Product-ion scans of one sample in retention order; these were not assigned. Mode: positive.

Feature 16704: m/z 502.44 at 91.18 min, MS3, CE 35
strong (>30%): 443.3680
weak (<5%): 162.9809 307.2540

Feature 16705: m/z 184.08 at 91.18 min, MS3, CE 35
strong (>30%): 86.0894 124.9682
medium (5-30%): 103.8999 166.3191
weak (<5%): 86.8846

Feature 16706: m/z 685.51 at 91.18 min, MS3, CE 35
strong (>30%): 626.4721
medium (5-30%): 264.4837 266.3954 502.6588 516.8389

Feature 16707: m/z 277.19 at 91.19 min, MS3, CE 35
strong (>30%): 135.0265 149.0890 163.0911 207.1524 221.1916 231.1511 241.2536 259.2689
medium (5-30%): 121.0370 161.0995 175.0757 177.1104 179.1059 181.0158 188.9623 195.0631 217.1333 235.2191

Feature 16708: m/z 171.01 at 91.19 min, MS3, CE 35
strong (>30%): 117.2974 125.0033

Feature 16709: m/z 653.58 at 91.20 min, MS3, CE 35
strong (>30%): 170.6791 213.1881 226.2187 241.0975 293.3596 313.2703 325.3841 498.5383
medium (5-30%): 211.2451 225.2884 229.2522 257.3829 341.4142 351.2399

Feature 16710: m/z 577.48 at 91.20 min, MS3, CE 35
strong (>30%): 177.4894 237.1975 398.5878
medium (5-30%): 575.6055

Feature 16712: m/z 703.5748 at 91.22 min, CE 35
strong (>30%): 685.5233
medium (5-30%): 577.1989 626.3642
weak (<5%): 360.2529 468.2260 499.4800 562.5153 585.6250 630.8156 644.2852

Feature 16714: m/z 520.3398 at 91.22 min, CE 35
strong (>30%): 502.4034 503.4666
medium (5-30%): 184.0691 185.1289

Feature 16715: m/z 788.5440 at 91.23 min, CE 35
strong (>30%): 603.5199 604.5184
weak (<5%): 691.5657

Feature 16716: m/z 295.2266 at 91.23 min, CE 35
strong (>30%): 277.1836

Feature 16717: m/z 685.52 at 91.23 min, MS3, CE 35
strong (>30%): 626.3451
medium (5-30%): 278.3457 325.5887 502.6174

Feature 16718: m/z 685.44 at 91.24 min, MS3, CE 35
strong (>30%): 502.7357 516.3613 626.4479

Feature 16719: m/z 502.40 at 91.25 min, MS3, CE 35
strong (>30%): 443.2560
medium (5-30%): 444.3956
weak (<5%): 163.0144 180.9935

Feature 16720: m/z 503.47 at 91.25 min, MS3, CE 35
strong (>30%): 444.2358
medium (5-30%): 443.3481
weak (<5%): 204.2366 308.2856

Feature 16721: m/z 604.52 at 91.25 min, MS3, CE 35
strong (>30%): 245.5988 248.4090 263.2174 265.3054 320.3598 420.4093 530.4483
medium (5-30%): 266.2285 267.4176 319.4630 322.2583 324.6387 340.4950 430.2770

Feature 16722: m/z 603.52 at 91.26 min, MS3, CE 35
strong (>30%): 179.3014 190.8653 267.0625 285.3431 368.3628

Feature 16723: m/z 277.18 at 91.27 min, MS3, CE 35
strong (>30%): 135.1196 149.0180 161.0368 162.9994 195.1126 221.1554 235.2868 241.2966 259.2623
medium (5-30%): 120.9809 159.0710 175.1277 189.0171 199.1165 207.0902 213.2308 217.1075 231.1126

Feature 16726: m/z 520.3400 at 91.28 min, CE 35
strong (>30%): 502.4254 503.4135
medium (5-30%): 184.0981

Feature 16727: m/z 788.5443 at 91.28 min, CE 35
strong (>30%): 603.5129 604.5544
weak (<5%): 506.9197

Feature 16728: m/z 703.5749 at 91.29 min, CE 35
strong (>30%): 686.5668 687.4579
medium (5-30%): 473.3436 503.2357 563.4152 564.6722 669.3231
weak (<5%): 253.7906 308.6979 447.5094 448.5052 673.6436

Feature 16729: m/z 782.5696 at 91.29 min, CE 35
strong (>30%): 269.8805 472.5397 582.5585 735.4857

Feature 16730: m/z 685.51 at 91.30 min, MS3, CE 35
strong (>30%): 502.9249 626.0099 626.6113

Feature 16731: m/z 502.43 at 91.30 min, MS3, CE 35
strong (>30%): 443.2439 444.2132
weak (<5%): 166.0044 180.8307

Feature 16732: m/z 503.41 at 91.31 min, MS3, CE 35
strong (>30%): 444.3821
medium (5-30%): 443.2992
weak (<5%): 162.6912

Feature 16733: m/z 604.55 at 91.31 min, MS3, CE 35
strong (>30%): 247.4302 263.4522 264.9677 319.4099 320.3834 530.5690
medium (5-30%): 235.2335 243.1594 245.3602 266.2321 278.3801 286.3942 293.5572 317.2967 321.4252 339.1252 341.7653 511.5803

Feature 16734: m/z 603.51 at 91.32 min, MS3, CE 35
strong (>30%): 263.4243 265.2576 285.3557 529.6461
medium (5-30%): 156.3778 175.0519 189.2423 219.4611 241.4726 319.4496 326.6171 339.5521 341.2199 345.5452 511.5922
weak (<5%): 245.1432 249.2268

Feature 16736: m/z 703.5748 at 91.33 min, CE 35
strong (>30%): 685.4755 686.5207
medium (5-30%): 433.1747 520.8063 563.5954 579.6479 626.4995
weak (<5%): 505.1131

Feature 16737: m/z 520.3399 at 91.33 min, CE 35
strong (>30%): 502.3996 503.4265
medium (5-30%): 184.0597
weak (<5%): 185.1154

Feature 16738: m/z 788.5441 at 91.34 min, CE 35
strong (>30%): 604.5972
medium (5-30%): 603.4812
weak (<5%): 664.3738 748.8984

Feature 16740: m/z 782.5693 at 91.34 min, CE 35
strong (>30%): 502.7651 526.3849 531.4479 765.4809
medium (5-30%): 469.2245 671.1542

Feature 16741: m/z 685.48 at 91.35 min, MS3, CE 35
strong (>30%): 626.4521
medium (5-30%): 502.5829 602.4831
weak (<5%): 585.5414

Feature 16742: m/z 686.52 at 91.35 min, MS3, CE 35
strong (>30%): 502.5192 503.7111 516.5439 559.2281 626.5312 627.3679
medium (5-30%): 237.3432 264.6346

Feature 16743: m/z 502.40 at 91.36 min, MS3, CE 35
strong (>30%): 443.3098
medium (5-30%): 444.3636

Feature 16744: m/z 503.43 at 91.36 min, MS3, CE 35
strong (>30%): 444.2866
medium (5-30%): 443.3006

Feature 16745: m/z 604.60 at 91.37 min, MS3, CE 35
strong (>30%): 178.1265 247.2226 263.2935 266.4585 267.2134 268.5154 529.5007 548.3218
medium (5-30%): 181.3603 189.1151 245.5323 249.2973 265.3079 319.3911 324.7176 494.7702 547.2411

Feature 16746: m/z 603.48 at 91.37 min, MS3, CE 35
strong (>30%): 198.9271 265.3586 319.4925
medium (5-30%): 186.8424 227.2515 245.0683 262.8365 325.7628 341.2852 445.3710

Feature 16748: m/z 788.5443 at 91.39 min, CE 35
strong (>30%): 603.5307

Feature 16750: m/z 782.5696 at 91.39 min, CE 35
strong (>30%): 327.2606 496.7865
medium (5-30%): 478.5586 504.4155 526.2359 527.5767

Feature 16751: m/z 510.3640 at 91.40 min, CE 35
strong (>30%): 331.1881 492.3132 493.0502
medium (5-30%): 313.3479 401.3118 475.0062 478.8154
weak (<5%): 186.8355 365.3273 372.9148 437.7219

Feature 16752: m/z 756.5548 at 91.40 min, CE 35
strong (>30%): 329.9234 368.3016 373.2643 496.7359 739.6237
medium (5-30%): 283.2047 478.5425 479.5306

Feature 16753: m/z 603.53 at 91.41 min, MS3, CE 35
strong (>30%): 221.1940 235.3425 263.3000 265.1802 319.2263 321.4176 417.6451 511.6942 521.3739 547.5855

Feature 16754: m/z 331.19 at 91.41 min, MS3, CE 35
strong (>30%): 313.4098
medium (5-30%): 265.4845

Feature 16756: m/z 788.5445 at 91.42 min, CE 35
strong (>30%): 603.5145

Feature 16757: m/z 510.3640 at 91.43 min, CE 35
strong (>30%): 331.1641 401.2197 475.1910
medium (5-30%): 354.3397 375.4116 386.4304 418.1660 433.3736 478.9531 491.7840 493.3483
weak (<5%): 184.2039 222.9194 360.8288 382.7426 383.3639 443.3759 501.0707

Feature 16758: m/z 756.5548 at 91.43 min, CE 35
strong (>30%): 409.3170 445.3335 500.1514 595.1408 614.7417 713.4109 721.5652 739.4757
medium (5-30%): 367.1676 461.8799 501.6644 518.2603 615.5236 624.3576 669.5848 699.3467

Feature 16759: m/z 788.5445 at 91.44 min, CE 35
strong (>30%): 605.5363
medium (5-30%): 603.4550 604.4761 692.4123 772.6341
weak (<5%): 233.7911 352.4359 436.9099 555.2563 618.5720 729.8289

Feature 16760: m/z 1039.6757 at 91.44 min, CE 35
strong (>30%): 502.3943 520.3693
medium (5-30%): 534.4856 623.1504

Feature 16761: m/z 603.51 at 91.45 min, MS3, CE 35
strong (>30%): 263.2591 265.3214 319.1738
medium (5-30%): 174.9610 185.5688 193.2702 241.3736 245.2582 261.7074 267.0325 276.7224 321.2858 337.4375 339.4229 341.3713 360.0916 511.5701 547.8407

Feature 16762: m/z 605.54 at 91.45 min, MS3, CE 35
strong (>30%): 170.6344 267.5443 527.5518

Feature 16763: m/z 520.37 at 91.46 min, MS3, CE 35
strong (>30%): 502.4249
medium (5-30%): 184.0740

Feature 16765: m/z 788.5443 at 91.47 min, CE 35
strong (>30%): 603.5602

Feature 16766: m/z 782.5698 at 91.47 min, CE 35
strong (>30%): 262.1177 478.3870 500.5417 517.6925 522.4153
medium (5-30%): 450.2814 504.5308 526.2221 600.5335 747.3503

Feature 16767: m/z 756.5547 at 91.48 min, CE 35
strong (>30%): 518.6276 614.6271
medium (5-30%): 287.2302 492.5093 496.7316 607.5710 711.4898 720.4547 721.2150 727.0555

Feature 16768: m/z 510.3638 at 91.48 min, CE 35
strong (>30%): 331.0280 401.2158 475.0911 492.2466 492.9814
medium (5-30%): 479.1038
weak (<5%): 225.2630 313.2409 358.3412 375.4419 408.2910 502.6693

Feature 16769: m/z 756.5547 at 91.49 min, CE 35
strong (>30%): 462.4343 479.6863 496.9141 509.4360 515.3356 748.2566

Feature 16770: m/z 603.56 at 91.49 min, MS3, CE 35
strong (>30%): 247.4833 263.3502 265.2957 266.6092 319.6282 511.8176
medium (5-30%): 168.7383 205.3990 215.3064 267.2704 292.4354 303.4714 320.6594 323.2503 339.6990 341.7704 389.9146 529.8040

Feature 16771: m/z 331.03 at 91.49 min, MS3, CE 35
strong (>30%): 313.6164 318.5369

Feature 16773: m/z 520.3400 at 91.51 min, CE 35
strong (>30%): 502.4062
medium (5-30%): 184.0066

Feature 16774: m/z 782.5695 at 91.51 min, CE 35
strong (>30%): 262.3111 516.5892 640.7906 772.9667

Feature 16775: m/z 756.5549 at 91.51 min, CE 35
strong (>30%): 478.5179 496.5442 517.7514 615.4882 746.4089
medium (5-30%): 500.1692 614.1928 614.8774 659.3212 719.6512 720.8106

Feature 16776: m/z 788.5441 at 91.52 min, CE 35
strong (>30%): 604.6779 605.6219
medium (5-30%): 603.4220
weak (<5%): 338.2769 355.7266 692.1899 712.5370

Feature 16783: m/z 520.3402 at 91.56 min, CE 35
strong (>30%): 502.4185
medium (5-30%): 184.0078

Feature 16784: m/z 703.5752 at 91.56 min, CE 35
strong (>30%): 685.5285
medium (5-30%): 626.2197
weak (<5%): 227.1709 501.9989 524.4283 577.3549 666.7194

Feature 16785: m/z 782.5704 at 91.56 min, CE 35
strong (>30%): 250.9250 261.9017 496.5289 518.4125 520.4489 563.3774 597.7392 690.9030 721.6182 723.4079
medium (5-30%): 640.6253 736.5401

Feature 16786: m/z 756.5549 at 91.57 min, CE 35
strong (>30%): 615.4273 643.1474
medium (5-30%): 478.5722 738.8539

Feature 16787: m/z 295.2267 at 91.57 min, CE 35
strong (>30%): 277.1862

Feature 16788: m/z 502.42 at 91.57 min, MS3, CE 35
strong (>30%): 443.3456
weak (<5%): 162.9627 263.2696

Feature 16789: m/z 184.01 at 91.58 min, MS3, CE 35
strong (>30%): 85.9447 124.9853
medium (5-30%): 60.0380 71.0058 103.9615 165.9180

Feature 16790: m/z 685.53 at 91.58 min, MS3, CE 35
strong (>30%): 502.8529 626.9453
medium (5-30%): 264.4803

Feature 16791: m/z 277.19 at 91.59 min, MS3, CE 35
strong (>30%): 134.9581 149.1024 163.0441 207.1366 217.0764 221.2410 231.1216 235.1875 241.2370 259.1313
medium (5-30%): 120.9138 147.0345 161.0966 175.0303 177.1679 185.2294 195.0953 199.1195

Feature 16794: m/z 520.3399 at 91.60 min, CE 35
strong (>30%): 502.4023
medium (5-30%): 183.9769

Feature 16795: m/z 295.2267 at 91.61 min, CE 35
strong (>30%): 277.1754

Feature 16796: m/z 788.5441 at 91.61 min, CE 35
strong (>30%): 604.6348 605.5944
medium (5-30%): 603.6161 773.2144
weak (<5%): 453.6812 508.6667 526.1901 556.3810 640.7759 673.3799 718.6292

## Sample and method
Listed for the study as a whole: food metagenome, blank sample
Acquired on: LTQ-FT (Thermo Fisher Scientific)
This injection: food: Bread; organism: food metagenome
Project: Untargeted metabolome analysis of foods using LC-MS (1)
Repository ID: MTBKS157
